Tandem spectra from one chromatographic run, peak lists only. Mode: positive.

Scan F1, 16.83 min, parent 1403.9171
BEGIN PEAKS
496.3335	23
495.3297	100
477.3185	3
463.2998	4
407.2028	3
379.2440	3
363.1786	4
345.2038	4
335.2206	11
281.1724	8
211.0943	11
167.0678	11
END PEAKS

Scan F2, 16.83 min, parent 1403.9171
BEGIN PEAKS
497.3347	5
496.3331	37
495.3301	100
477.3205	5
463.3043	4
363.1761	3
345.2033	4
335.2196	8
281.1725	11
211.0944	13
167.0681	11
END PEAKS

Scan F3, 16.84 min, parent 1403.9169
BEGIN PEAKS
497.3341	10
496.3336	44
495.3298	100
463.3023	6
379.2470	2
363.1759	3
345.2036	2
336.2220	5
335.2186	11
281.1720	10
211.0938	13
167.0684	12
END PEAKS

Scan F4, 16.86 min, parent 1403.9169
BEGIN PEAKS
496.3331	25
495.3297	100
477.3190	5
463.3027	4
379.2469	3
363.1772	4
345.2037	4
335.2197	8
281.1728	7
211.0950	12
167.0682	11
END PEAKS

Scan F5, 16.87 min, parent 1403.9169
BEGIN PEAKS
497.3350	4
496.3337	28
495.3295	100
477.3179	5
463.3055	4
363.1769	5
345.2050	6
335.2192	9
281.1718	6
211.0944	13
167.0687	13
END PEAKS

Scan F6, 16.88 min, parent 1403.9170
BEGIN PEAKS
904.9062	2
673.4633	4
497.3373	9
496.3326	43
495.3299	100
477.3222	3
463.3056	2
363.1770	3
336.2235	3
335.2190	8
281.1715	9
211.0944	15
167.0676	16
END PEAKS

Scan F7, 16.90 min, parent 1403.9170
BEGIN PEAKS
673.4600	2
496.3340	24
495.3296	100
477.3186	5
379.2453	3
363.1788	4
345.2030	3
335.2186	10
281.1723	10
211.0945	12
167.0679	11
END PEAKS

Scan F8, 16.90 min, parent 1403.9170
BEGIN PEAKS
497.3369	5
496.3332	31
495.3298	100
477.3208	5
463.3063	4
363.1786	2
345.2044	3
335.2203	12
281.1729	8
211.0943	12
167.0681	13
END PEAKS

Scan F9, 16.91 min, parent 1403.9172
BEGIN PEAKS
919.7145	2
703.0194	3
653.6174	2
644.3327	3
497.3379	13
496.3326	41
495.3295	100
477.3147	4
363.1789	3
361.8657	3
336.2240	3
335.2208	4
281.1740	5
213.2731	2
211.0942	10
167.0680	11
END PEAKS

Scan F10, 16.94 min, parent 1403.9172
BEGIN PEAKS
496.3325	25
495.3303	100
478.3190	2
477.3197	7
463.3038	2
363.1763	2
345.2050	2
335.2191	11
281.1719	9
211.0941	11
167.0678	13
END PEAKS

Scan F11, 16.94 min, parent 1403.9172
BEGIN PEAKS
855.0391	2
497.3412	6
496.3343	31
495.3299	100
463.3037	3
363.1784	2
345.2036	3
335.2188	10
281.1721	10
211.0938	14
167.0684	12
END PEAKS

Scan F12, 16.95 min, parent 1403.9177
BEGIN PEAKS
497.3387	14
496.3337	52
495.3302	100
463.3031	5
335.2195	7
281.1720	15
272.9599	3
211.0940	16
167.0681	13
149.0510	3
128.9074	3
END PEAKS

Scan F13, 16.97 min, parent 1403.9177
BEGIN PEAKS
852.3312	2
691.4376	2
636.3310	2
632.8559	2
496.3343	24
495.3294	100
477.3181	4
463.3015	3
363.1788	2
335.2202	10
313.9049	3
281.1729	8
270.1674	2
211.0940	17
167.0681	9
END PEAKS

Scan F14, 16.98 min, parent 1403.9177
BEGIN PEAKS
992.0353	4
908.5294	3
531.8002	2
497.3341	3
496.3353	29
495.3294	100
477.3186	4
463.2999	3
379.2445	3
345.2004	3
335.2191	14
300.8660	2
293.3492	2
282.7819	3
281.1731	11
211.0940	12
167.0681	11
131.8300	3
END PEAKS

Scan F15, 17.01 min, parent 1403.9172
BEGIN PEAKS
1282.9552	4
1216.0543	4
496.3326	25
495.3297	100
477.3232	4
463.3001	4
345.2036	5
335.2187	13
281.1722	7
217.9822	3
211.0942	5
167.0679	15
165.8562	3
103.0212	3
END PEAKS

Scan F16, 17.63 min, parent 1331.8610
BEGIN PEAKS
1169.8171	6
1157.7678	8
1141.7186	8
895.3488	7
881.0336	7
482.3185	28
481.3136	100
463.3114	7
307.2008	6
197.0795	7
181.1082	6
170.7997	5
167.0680	7
121.1078	5
92.1125	35
END PEAKS

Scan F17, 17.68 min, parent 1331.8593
BEGIN PEAKS
482.3151	29
481.3135	100
309.2434	6
113.8813	6
103.0374	6
92.1046	12
END PEAKS

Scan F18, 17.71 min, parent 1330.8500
BEGIN PEAKS
891.9833	5
844.0046	6
482.3170	17
481.3142	100
480.3028	9
479.2997	37
363.1801	5
321.2060	6
281.1727	9
211.0945	10
167.0681	18
END PEAKS

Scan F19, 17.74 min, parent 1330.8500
BEGIN PEAKS
1286.3560	4
802.3185	4
482.3170	20
481.3136	100
480.2995	5
479.2985	27
463.3038	5
281.1723	5
250.9278	4
211.0944	13
197.0781	4
181.8913	3
167.0685	5
161.1318	4
110.8813	4
106.9435	3
92.1125	13
END PEAKS

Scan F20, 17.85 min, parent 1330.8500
BEGIN PEAKS
1135.4556	5
504.1079	4
482.3172	19
481.3136	100
480.3019	14
479.2985	60
463.3022	5
363.1781	13
321.2041	7
319.1884	4
281.1729	15
265.7669	4
211.0943	17
167.0680	15
137.0432	5
127.0403	4
116.0778	3
92.1043	8
END PEAKS

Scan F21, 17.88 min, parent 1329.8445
BEGIN PEAKS
1019.0396	5
610.2755	4
553.0275	4
543.9774	4
482.3177	17
481.3148	100
480.2993	15
479.2991	59
363.1779	16
331.1959	4
321.2020	5
281.1730	20
211.0943	17
167.0678	19
END PEAKS

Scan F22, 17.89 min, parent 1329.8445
BEGIN PEAKS
1004.6979	5
495.3309	6
482.3186	27
481.3135	100
480.3031	26
479.2979	76
464.3103	4
463.3038	7
407.2058	6
363.1770	21
335.2233	4
321.2021	7
319.1890	5
281.1711	9
219.0996	9
211.0942	24
167.0680	20
92.1045	8
END PEAKS

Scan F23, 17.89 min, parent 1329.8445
BEGIN PEAKS
1074.8545	7
812.1716	7
504.1648	6
482.3154	28
481.3131	100
480.3019	31
479.2985	63
463.0793	6
363.1759	10
281.1715	22
211.0940	32
167.0680	24
END PEAKS

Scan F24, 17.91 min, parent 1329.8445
BEGIN PEAKS
1180.8893	5
1073.4832	5
1047.3306	6
800.8281	5
795.4844	5
714.5626	5
482.3176	25
481.3142	100
480.3009	15
479.2989	83
363.1770	10
321.2039	5
319.1892	7
289.7019	5
281.1725	19
211.0946	24
167.0680	9
92.1054	8
END PEAKS

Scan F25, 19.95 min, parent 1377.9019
BEGIN PEAKS
890.0090	7
514.3410	31
513.3408	100
496.3337	13
495.3318	44
475.9894	6
242.1618	6
234.1986	5
211.0928	7
209.9549	6
182.9677	6
END PEAKS

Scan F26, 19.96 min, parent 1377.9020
BEGIN PEAKS
1140.6201	7
514.3420	33
513.3403	100
505.6621	5
496.3343	8
495.3292	42
298.6975	6
278.8113	6
202.0741	5
167.0688	6
END PEAKS

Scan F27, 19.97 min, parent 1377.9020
BEGIN PEAKS
1155.8861	7
864.0489	6
514.3414	45
513.3396	100
496.3334	18
495.3289	39
494.0045	5
169.8867	5
END PEAKS

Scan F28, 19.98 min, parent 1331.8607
BEGIN PEAKS
792.0048	6
482.3179	22
481.3132	100
421.1574	6
310.0181	6
251.1193	6
240.3011	7
197.0781	9
160.0305	6
154.0246	5
137.0453	6
92.1050	26
END PEAKS

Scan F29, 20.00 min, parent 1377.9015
BEGIN PEAKS
1002.3044	5
890.1902	5
818.4382	5
601.4064	5
514.3438	24
513.3397	100
496.3360	9
495.3271	55
295.1889	6
248.1947	4
211.0954	6
END PEAKS

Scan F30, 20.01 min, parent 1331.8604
BEGIN PEAKS
1136.7540	6
482.3159	23
481.3141	100
335.2224	6
267.1581	8
199.8286	6
197.0791	10
101.1213	5
92.1136	13
END PEAKS

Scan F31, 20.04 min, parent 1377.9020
BEGIN PEAKS
1013.8655	7
912.8439	5
514.3446	11
513.3405	100
496.3316	7
495.3300	36
481.3139	6
343.6942	5
312.0259	5
119.9319	5
96.8752	4
END PEAKS

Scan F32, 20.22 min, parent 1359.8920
BEGIN PEAKS
1323.2800	7
580.1679	7
497.3350	26
496.3318	86
495.3300	100
477.3199	8
452.9016	6
349.0164	6
257.1979	6
211.0941	29
179.2167	5
171.0901	6
167.0691	10
96.9444	7
END PEAKS

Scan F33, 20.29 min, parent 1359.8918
BEGIN PEAKS
527.2345	6
497.3357	24
496.3334	81
495.3307	100
397.3771	6
392.3636	6
335.2180	10
211.0949	28
167.0677	9
END PEAKS

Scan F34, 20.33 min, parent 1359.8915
BEGIN PEAKS
1297.5576	6
903.2984	6
902.3096	7
787.1355	6
497.3322	10
496.3329	77
495.3290	100
363.1796	8
328.0640	5
281.1729	8
269.1348	6
211.0942	25
189.1543	5
167.0685	6
160.9486	5
155.9261	5
108.8712	5
END PEAKS

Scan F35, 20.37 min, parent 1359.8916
BEGIN PEAKS
644.4316	5
604.9871	5
497.3340	19
496.3332	68
495.3299	100
477.3174	6
380.2417	6
363.1807	7
335.2204	7
211.0945	27
204.1658	5
167.0677	9
END PEAKS

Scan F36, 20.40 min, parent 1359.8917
BEGIN PEAKS
1143.1422	7
620.5516	7
595.4901	6
576.5948	6
497.3363	20
496.3337	91
495.3303	100
477.3093	6
472.5117	5
466.2520	6
441.1454	5
437.2076	5
292.2239	6
269.1359	7
212.0975	7
211.0937	23
183.0160	5
167.0676	7
END PEAKS

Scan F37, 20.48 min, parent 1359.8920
BEGIN PEAKS
533.3810	6
497.3328	20
496.3339	81
495.3300	100
478.3201	7
363.1822	7
335.2241	6
269.1382	6
212.0978	6
211.0939	26
199.0972	5
167.0679	8
99.9158	5
END PEAKS

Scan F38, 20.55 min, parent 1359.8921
BEGIN PEAKS
818.3497	6
497.3386	30
496.3335	91
495.3299	100
483.0997	6
463.2920	7
439.9926	7
282.1767	8
211.0943	26
167.9278	5
END PEAKS

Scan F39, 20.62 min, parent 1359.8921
BEGIN PEAKS
843.0792	5
711.5359	6
644.5676	6
620.5157	6
497.3358	10
496.3340	82
495.3299	100
397.9491	5
363.1748	6
335.2214	8
315.7602	5
269.1344	6
211.0956	9
144.1119	5
END PEAKS

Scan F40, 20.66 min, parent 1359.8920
BEGIN PEAKS
1033.0110	5
651.5928	5
497.3347	27
496.3327	77
495.3293	100
477.3204	6
428.7617	5
364.1839	5
363.1771	5
336.2237	8
335.2188	9
325.8438	4
269.1362	6
258.9658	6
212.0971	6
211.0942	25
170.0888	5
167.0679	8
END PEAKS

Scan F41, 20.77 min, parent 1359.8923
BEGIN PEAKS
951.5456	5
691.4402	5
498.3329	5
497.3349	16
496.3337	92
495.3293	100
363.1802	8
335.2195	9
269.1344	5
211.0943	22
167.0677	16
END PEAKS

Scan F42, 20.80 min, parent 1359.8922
BEGIN PEAKS
1057.4287	5
497.3347	24
496.3339	86
495.3308	100
478.3201	5
363.1771	9
335.2162	7
269.1356	8
211.0942	37
167.0682	9
END PEAKS

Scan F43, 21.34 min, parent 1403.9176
BEGIN PEAKS
1137.5946	7
1070.1982	7
1030.2360	8
692.0780	7
635.7198	9
582.0259	6
496.3325	39
495.3299	100
335.2191	11
333.8815	7
237.1464	7
226.2787	7
215.0981	7
201.7702	7
184.1386	6
119.8974	5
END PEAKS

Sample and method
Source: Theonella swinhoei
Mass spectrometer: Q Exactive
Preparation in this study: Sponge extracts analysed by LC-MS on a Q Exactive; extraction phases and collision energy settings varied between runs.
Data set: Theonella swinhoei (white chemotype)
